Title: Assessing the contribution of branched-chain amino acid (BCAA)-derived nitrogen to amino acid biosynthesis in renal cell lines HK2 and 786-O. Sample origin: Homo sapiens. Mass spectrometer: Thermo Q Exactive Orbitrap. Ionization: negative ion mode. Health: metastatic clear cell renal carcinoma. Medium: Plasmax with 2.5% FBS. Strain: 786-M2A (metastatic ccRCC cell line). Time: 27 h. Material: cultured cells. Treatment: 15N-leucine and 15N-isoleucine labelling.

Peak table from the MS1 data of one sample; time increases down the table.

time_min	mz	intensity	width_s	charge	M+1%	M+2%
10.75	302.099	8.6e4	6	-	-	-
10.75	507.094	8.4e4	6	-	-	-
10.77	320.010	9.4e5	12	-	-	-
10.77	225.099	3.9e5	9	-	-	-
10.77	215.960	1.5e5	14	-	-	-
10.77	102.058	1.3e5	6	-	-	-
10.77	157.050	1.3e5	72	-	-	-
10.77	94.993	1.2e5	10	-	-	-
10.77	562.034	1.2e5	9	-	-	-
10.77	219.164	1.1e5	56	-	-	-
10.77	574.100	9.7e4	8	-	-	-
10.79	121.040	5.3e5	32	1	6	-
10.79	236.030	5.3e5	10	-	-	-
10.79	388.013	5.1e5	9	-	-	-
10.79	85.029	3.1e5	5	-	-	-
10.79	321.008	2.9e5	10	1	33	-
10.79	471.104	2.6e5	10	-	-	-
10.79	685.084	1.2e5	13	-	-	-
10.79	244.118	1.1e5	6	-	-	-
10.79	465.990	1.1e5	9	-	-	-
10.79	177.092	8.9e4	71	-	-	-
10.79	78.958	8.7e4	10	-	-	-
10.79	281.248	8.2e4	40	-	-	-
10.79	412.031	7.3e4	9	-	-	-
10.79	216.087	5.9e4	10	-	-	-
10.82	138.019	6.2e5	59	-	-	-
10.82	133.033	4.8e5	4	-	-	-
10.82	116.928	3.5e5	6	-	-	-
10.82	397.988	3.1e5	12	-	-	-
10.82	130.050	2.0e5	6	-	-	-
10.82	195.050	1.0e5	6	-	-	-
10.82	116.934	9.4e4	8	-	-	-
10.82	231.023	8.0e4	5	-	-	-
10.82	159.029	7.1e4	11	-	-	-
10.84	103.999	7.5e5	33	-	-	-
10.84	171.066	2.9e5	32	-	-	-
10.84	189.076	1.7e5	14	-	-	-
10.84	398.985	1.3e5	12	-	-	-
10.84	116.071	1.1e5	9	-	-	-
10.84	318.022	7.5e4	12	-	-	-
10.84	233.030	7.2e4	8	-	-	-
10.84	117.055	7.1e4	10	-	-	-
10.84	191.056	7.1e4	6	-	-	-
10.84	214.071	6.6e4	13	-	-	-
10.86	172.957	9.5e5	11	-	-	-
10.86	301.065	5.3e5	16	-	-	-
10.86	154.087	1.2e5	84	-	-	-
10.86	242.103	9.9e4	11	-	-	-
10.86	247.093	6.8e4	10	-	-	-
10.86	213.185	6.5e4	8	-	-	-
10.86	174.954	6.5e4	8	-	-	-
10.86	214.079	6.5e4	9	-	-	-
10.86	245.102	6.4e4	19	-	-	-
10.86	156.030	5.8e4	11	-	-	-
10.88	89.037	5.3e5	5	-	-	-
10.88	302.061	2.8e5	18	-	-	-
10.88	144.111	1.6e5	70	-	-	-
10.88	114.936	1.5e5	35	-	-	-
10.88	369.067	1.5e5	8	-	-	-
10.88	217.082	6.5e4	6	-	-	-
10.88	329.124	6.2e4	6	-	-	-
10.88	307.114	5.8e4	8	-	-	-
10.90	129.092	6.5e5	98	-	-	-
10.90	115.040	2.9e5	161	-	-	-
10.90	76.970	2.9e5	11	-	-	-
10.90	134.894	1.1e5	8	-	-	-
10.90	133.013	7.6e4	11	-	-	-
10.90	184.061	7.3e4	20	-	-	-
10.90	133.010	6.6e4	14	-	-	-
10.90	227.129	5.8e4	13	-	-	-
10.92	125.900	5.3e5	48	-	-	-
10.92	130.051	4.4e5	10	-	-	-
10.92	383.972	3.6e5	15	-	-	-
10.92	223.133	9.2e4	75	-	-	-
10.92	111.009	8.6e4	11	-	-	-
10.92	149.060	8.1e4	34	-	-	-
10.92	168.050	7.3e4	40	-	-	-
10.92	153.071	7.2e4	40	-	-	-
10.92	176.817	7.0e4	39	-	-	-
10.92	134.865	6.2e4	9	-	-	-
10.92	461.095	6.0e4	7	-	-	-
10.92	500.048	5.5e4	14	-	-	-
10.94	103.999	7.9e5	6	-	-	-
10.94	89.037	7.5e5	10	-	-	-
10.94	288.046	7.2e5	13	1	9	-
10.94	191.019	5.8e5	34	1	9	-
10.94	231.955	2.4e5	10	-	-	-
10.94	214.832	2.1e5	59	-	-	-
10.94	384.970	1.6e5	13	1	38	-
10.94	203.834	1.4e5	47	-	-	-
10.94	94.993	1.3e5	16	-	-	-
10.94	185.154	1.3e5	75	-	-	-
10.94	304.114	1.1e5	11	-	-	-
10.94	442.068	1.1e5	7	-	-	-
10.94	143.975	9.8e4	9	-	-	-
10.94	216.830	9.2e4	11	-	-	-
10.94	343.124	8.8e4	10	-	-	-
10.94	265.067	8.4e4	7	-	-	-
10.94	232.952	8.3e4	6	-	-	-
10.94	456.084	6.9e4	10	-	-	-
10.94	195.001	6.5e4	6	-	-	-
10.94	131.047	6.0e4	14	-	-	-
10.94	188.984	6.0e4	9	-	-	-
10.96	114.019	7.1e5	15	1	7	-
10.96	84.009	7.0e5	46	-	-	-
10.96	147.030	6.0e5	21	1	10	-
10.96	305.995	5.9e5	15	-	-	-
10.96	155.009	4.2e5	14	-	-	-
10.96	115.920	3.9e5	11	-	-	-
10.96	173.009	2.1e5	9	-	-	-
10.96	187.987	1.9e5	14	-	-	-
10.96	306.992	1.8e5	13	-	-	-
10.96	309.031	1.4e5	13	-	-	-
10.96	155.107	7.1e4	6	-	-	-
10.96	465.047	6.4e4	5	-	-	-
10.96	479.063	6.4e4	6	-	-	-
10.96	464.050	5.7e4	7	-	-	-
10.98	121.029	9.1e5	13	1	9	-
10.98	160.061	2.0e5	13	-	-	-
10.98	382.550	1.9e5	13	2	43	-
10.98	205.832	1.3e5	29	-	-	-
10.98	272.054	1.2e5	11	-	-	-
10.98	99.926	1.2e5	43	-	-	-
10.98	331.013	1.2e5	8	-	-	-
10.98	133.022	1.1e5	13	-	-	-
10.98	323.046	1.0e5	16	-	-	-
10.98	132.043	9.5e4	14	-	-	-
10.98	483.077	8.3e4	13	-	-	-
10.98	155.015	7.4e4	14	-	-	-
10.98	307.125	7.3e4	5	-	-	-
10.98	216.012	6.9e4	11	-	-	-
10.98	146.028	6.1e4	14	-	-	-
10.98	177.040	6.1e4	11	-	-	-
11.00	132.045	3.0e5	10	-	-	-
11.00	132.016	2.5e5	8	-	-	-
11.00	112.040	2.0e5	21	-	-	-
11.00	194.004	1.6e5	19	-	-	-
11.00	143.915	1.3e5	35	-	-	-
11.00	196.070	1.2e5	15	-	-	-
11.00	223.028	9.9e4	16	-	-	-
11.00	213.017	9.8e4	11	-	-	-
11.00	478.066	8.8e4	7	-	-	-
11.00	256.236	6.8e4	34	-	-	-
11.00	132.072	6.7e4	13	-	-	-
11.00	207.829	6.2e4	25	-	-	-
11.00	310.028	6.0e4	9	-	-	-
11.00	332.010	5.8e4	8	-	-	-
11.02	116.928	6.8e5	13	-	-	-
11.02	147.029	6.0e5	5	1	10	-
11.02	190.017	1.2e5	13	-	-	-
11.02	175.061	1.1e5	32	-	-	-
11.02	345.028	9.6e4	15	-	-	-
11.02	411.089	9.2e4	29	-	-	-
11.02	145.050	8.6e4	75	-	-	-
11.02	133.043	8.4e4	14	-	-	-
11.02	187.061	8.1e4	25	-	-	-
11.02	238.108	6.2e4	61	-	-	-
11.02	307.992	5.9e4	13	-	-	-
11.05	115.003	9.4e5	10	-	-	-
11.05	468.128	7.4e4	14	-	-	-
11.07	96.969	6.0e5	18	-	-	-
11.07	105.936	5.3e5	5	-	-	-
11.07	217.007	1.9e5	13	-	-	-
11.07	348.053	1.3e5	9	-	-	-
11.07	474.146	9.7e4	14	-	-	-
11.07	259.976	9.5e4	14	-	-	-
11.07	398.986	7.3e4	10	-	-	-
11.07	236.953	6.7e4	29	-	-	-
11.09	199.133	6.8e4	28	-	-	-
11.09	94.984	6.5e4	8	-	-	-
11.09	137.035	6.4e4	21	-	-	-
11.09	488.161	6.2e4	14	-	-	-
11.09	111.045	6.0e4	16	-	-	-
11.09	273.037	5.8e4	11	-	-	-
11.11	235.953	5.6e5	30	-	-	-
11.11	146.050	8.4e4	13	-	-	-
11.11	341.108	8.2e4	24	-	-	-
11.11	120.045	6.7e4	30	-	-	-
11.11	296.037	5.7e4	11	-	-	-
11.13	133.033	9.0e5	10	-	-	-
11.13	313.931	3.9e5	29	-	-	-
11.13	76.970	3.5e5	8	-	-	-
11.13	104.035	2.2e5	19	-	-	-
11.13	332.859	7.1e4	24	-	-	-
11.13	127.040	6.4e4	70	-	-	-
11.13	299.968	6.0e4	6	-	-	-
11.15	107.934	3.4e5	52	-	-	-
11.15	252.884	2.0e5	29	-	-	-
11.15	154.037	1.2e5	34	-	-	-
11.15	343.090	1.0e5	9	-	-	-
11.15	274.880	7.9e4	24	-	-	-
11.15	273.992	7.5e4	14	-	-	-
11.15	278.000	6.9e4	11	-	-	-
11.15	314.930	6.3e4	33	-	-	-
11.15	379.955	5.6e4	8	-	-	-
11.17	254.882	2.1e5	35	-	-	-
11.17	231.023	1.6e5	15	-	-	-
11.17	142.917	1.5e5	25	-	-	-
11.17	94.993	1.3e5	11	-	-	-
11.17	219.186	9.5e4	47	-	-	-
11.19	154.027	3.5e5	23	-	-	-
11.19	164.035	2.7e5	54	-	-	-
11.19	80.917	1.7e5	16	-	-	-
11.19	174.962	1.4e5	23	-	-	-
11.19	350.860	9.7e4	32	-	-	-
11.19	78.959	9.6e4	10	-	-	-
11.22	330.861	8.0e4	20	-	-	-
11.22	264.160	6.0e4	14	-	-	-
11.22	406.120	5.4e4	11	-	-	-
11.24	174.954	6.7e5	24	-	-	-
11.24	404.104	2.0e5	16	1	17	-
11.24	234.921	1.7e5	21	-	-	-
11.24	96.985	1.0e5	66	-	-	-
11.24	156.066	8.7e4	54	-	-	-
11.24	343.124	7.5e4	14	-	-	-
11.26	146.966	4.3e5	11	-	-	-
11.26	78.919	1.8e5	26	-	-	-
11.26	78.959	1.3e5	5	-	-	-
11.26	118.051	1.0e5	40	-	-	-
11.28	121.029	7.9e5	5	-	-	-
11.28	96.977	3.7e5	88	-	-	-
11.28	233.924	2.6e5	25	1	13	-
11.28	170.082	1.1e5	57	-	-	-
11.28	152.011	9.0e4	20	-	-	-
11.28	112.985	8.3e4	39	-	-	-
11.30	182.058	8.4e5	23	-	-	-
11.30	84.009	6.7e5	8	-	-	-
11.30	103.999	5.3e5	24	-	-	-
11.30	76.970	4.1e5	9	-	-	-
11.30	334.125	4.0e5	11	1	12	-
11.30	154.062	3.5e5	34	1	8	-
11.30	107.934	3.4e5	65	-	-	-
11.30	145.014	3.0e5	6	-	-	-
11.30	262.144	9.4e4	29	-	-	-
11.30	328.879	9.2e4	21	-	-	-
11.30	391.908	6.4e4	24	-	-	-
11.30	253.032	6.0e4	10	-	-	-
11.32	105.936	7.8e5	16	-	-	-
11.32	95.980	5.6e5	38	-	-	-
11.32	310.902	2.5e5	20	-	-	-
11.32	155.947	2.1e5	28	1	19	-
11.32	103.003	1.5e5	20	-	-	-
11.32	140.919	1.4e5	27	-	-	-
11.32	122.985	1.3e5	21	-	-	-
11.34	146.966	4.4e5	11	-	-	-
11.34	121.040	4.2e5	32	1	7	-
11.34	178.815	1.2e5	26	-	-	-
11.34	245.062	1.2e5	16	-	-	-
11.34	211.134	6.5e4	53	-	-	-
11.34	228.064	6.5e4	18	-	-	-
11.34	260.129	6.4e4	26	-	-	-
11.34	130.087	5.8e4	51	-	-	-
11.36	102.056	8.7e5	6	-	-	-
11.36	208.934	6.2e5	5	-	-	-
11.36	171.006	5.7e5	11	-	-	-
11.36	124.007	4.9e5	5	-	-	-
11.36	183.082	4.7e5	5	-	-	-
11.36	286.911	3.6e5	8	-	-	-
11.36	132.868	3.2e5	5	-	-	-
11.36	210.931	3.1e5	5	-	-	-
11.36	611.144	1.8e5	9	-	-	-
11.36	288.908	1.1e5	4	-	-	-
11.36	168.043	8.6e4	19	-	-	-
11.36	94.977	6.3e4	13	-	-	-
11.36	209.934	5.9e4	6	-	-	-
11.36	239.129	5.8e4	47	-	-	-
11.38	184.967	1.8e5	63	-	-	-
11.38	334.896	1.4e5	24	-	-	-
11.38	134.961	1.1e5	78	-	-	-
11.38	311.901	7.1e4	21	-	-	-
11.38	400.867	6.1e4	18	-	-	-
11.38	394.850	5.6e4	16	-	-	-
11.40	123.902	9.3e5	5	-	-	-
11.40	121.029	8.3e5	33	-	-	-
11.40	148.033	7.7e5	13	-	-	-
11.40	193.035	7.4e5	20	1	6	-
11.40	84.009	7.1e5	18	-	-	-
11.40	103.040	3.2e5	14	-	-	-
11.40	80.917	2.0e5	29	-	-	-
11.40	300.048	1.6e5	18	-	-	-
11.40	253.049	9.5e4	11	-	-	-
11.40	132.923	7.9e4	61	-	-	-
11.40	258.920	7.0e4	34	-	-	-
11.40	398.972	6.2e4	8	-	-	-
11.40	134.973	5.8e4	11	-	-	-
11.42	105.936	6.0e5	11	-	-	-
11.42	94.993	1.5e5	30	-	-	-
11.42	145.007	1.5e5	9	-	-	-
11.42	206.949	7.2e4	23	-	-	-
11.45	396.956	1.1e5	13	-	-	-
11.45	147.036	8.7e4	13	-	-	-
11.47	99.009	5.2e5	6	-	-	-
11.47	85.029	3.2e5	42	-	-	-
11.47	166.996	2.4e5	10	-	-	-
11.47	227.936	1.9e5	10	-	-	-
11.47	118.918	1.1e5	10	-	-	-
11.47	280.103	9.8e4	14	-	-	-
11.47	155.071	6.9e4	10	-	-	-
11.47	229.991	6.8e4	9	-	-	-
11.47	206.988	6.0e4	10	-	-	-
11.47	318.979	5.6e4	8	-	-	-
11.49	138.019	5.6e5	20	-	-	-
11.49	102.056	5.5e5	5	-	-	-
11.49	134.047	4.9e5	9	1	9	-
11.49	179.046	2.6e5	12	-	-	-
11.49	258.038	2.0e5	13	-	-	-
11.49	239.059	1.0e5	90	-	-	-
11.49	323.028	6.2e4	9	-	-	-
11.49	122.024	5.7e4	15	-	-	-
11.51	263.038	1.6e5	14	-	-	-
11.51	344.975	1.4e5	14	-	-	-
11.51	259.022	1.1e5	11	-	-	-
11.51	159.029	1.1e5	17	-	-	-
11.51	144.030	1.1e5	9	-	-	-
11.51	428.026	6.8e4	9	-	-	-
11.51	101.021	6.4e4	11	-	-	-
11.51	179.076	6.1e4	9	-	-	-
11.51	110.975	5.7e4	16	-	-	-
11.53	217.029	4.0e5	13	-	-	-
11.53	278.981	4.0e5	15	-	-	-
11.53	487.099	3.2e5	11	1	21	-
11.53	239.016	1.6e5	17	-	-	-
11.53	113.024	1.0e5	28	-	-	-
11.53	159.066	1.0e5	70	-	-	-
11.53	219.048	1.0e5	13	-	-	-
11.53	199.969	8.2e4	9	-	-	-
11.53	307.002	7.5e4	14	-	-	-
11.53	131.035	7.1e4	59	-	-	-
11.53	203.067	6.9e4	14	-	-	-
11.53	171.041	6.4e4	17	-	-	-
11.53	285.020	6.1e4	6	-	-	-
11.55	168.990	9.5e5	7	1	7	-
11.55	201.038	5.1e5	11	-	-	-
11.55	221.012	3.2e5	15	-	-	-
11.55	367.105	2.5e5	9	-	-	-
11.55	125.024	2.3e5	13	-	-	-
11.55	225.061	2.0e5	15	-	-	-
11.55	239.077	1.9e5	13	-	-	-
11.55	283.029	1.9e5	11	-	-	-
11.55	235.013	1.8e5	14	-	-	-
11.55	141.019	1.7e5	14	-	-	-
11.55	241.030	1.7e5	13	-	-	-
11.55	349.161	1.5e5	14	-	-	-
11.55	317.000	1.3e5	15	-	-	-
11.55	195.050	1.1e5	47	-	-	-
11.55	366.108	8.0e4	9	-	-	-
11.55	144.995	7.7e4	10	-	-	-
11.55	257.033	7.5e4	14	-	-	-
11.55	136.991	5.9e4	8	-	-	-
11.57	258.982	5.6e5	20	1	9	106
11.57	293.175	3.8e5	62	-	-	-
11.57	188.092	1.8e5	24	-	-	-
11.57	346.055	1.3e5	19	-	-	-
11.57	245.027	1.3e5	11	-	-	-
11.57	143.035	9.2e4	24	-	-	-
11.57	190.972	8.0e4	9	-	-	-
11.57	265.147	7.2e4	16	-	-	-
11.57	223.045	6.5e4	11	-	-	-
11.57	244.118	6.2e4	10	-	-	-
11.59	123.902	8.6e5	43	-	-	-
11.59	429.057	6.0e5	11	-	-	-
11.59	238.127	2.2e5	70	-	-	-
11.59	239.022	1.9e5	15	-	-	-
11.59	179.040	8.6e4	10	-	-	-
11.59	177.040	7.2e4	19	-	-	-
11.59	473.238	6.7e4	11	-	-	-
11.59	451.039	6.1e4	4	-	-	-
11.61	105.936	5.8e5	11	-	-	-
11.61	417.187	3.8e5	15	1	26	-
11.61	125.900	3.1e5	13	-	-	-
11.61	169.098	3.0e5	53	-	-	-
11.61	628.555	1.3e5	5	-	-	-
11.61	392.565	9.6e4	6	-	-	-
11.61	246.967	8.7e4	10	-	-	-
11.61	298.989	7.8e4	13	-	-	-
11.61	361.007	7.4e4	14	-	-	-
11.61	710.047	6.9e4	13	-	-	-
11.61	313.044	5.8e4	9	-	-	-
11.61	201.076	5.7e4	9	-	-	-
11.64	135.045	2.4e5	402	-	-	-
11.64	240.143	1.1e5	70	-	-	-
11.64	644.021	9.2e4	10	-	-	-
11.64	396.114	9.1e4	13	-	-	-
11.64	294.179	9.0e4	51	-	-	-
11.64	494.046	5.8e4	9	-	-	-
11.66	210.028	3.6e5	10	-	-	-
11.66	650.038	3.3e5	11	1	35	-
11.66	672.020	1.7e5	11	1	36	-
11.66	411.089	1.2e5	15	-	-	-
11.66	639.047	1.2e5	8	2	111	-
11.66	666.003	5.8e4	11	-	-	-
11.68	141.923	6.2e4	14	-	-	-
11.70	273.038	1.6e5	11	-	-	-
11.70	118.927	5.7e4	27	-	-	-
11.72	314.930	7.3e4	15	-	-	-
11.72	194.902	5.5e4	11	-	-	-
11.74	165.019	7.6e5	8	-	-	-
11.74	252.884	1.8e5	22	-	-	-
11.74	254.882	1.6e5	24	-	-	-
11.74	114.934	1.1e5	51	-	-	-
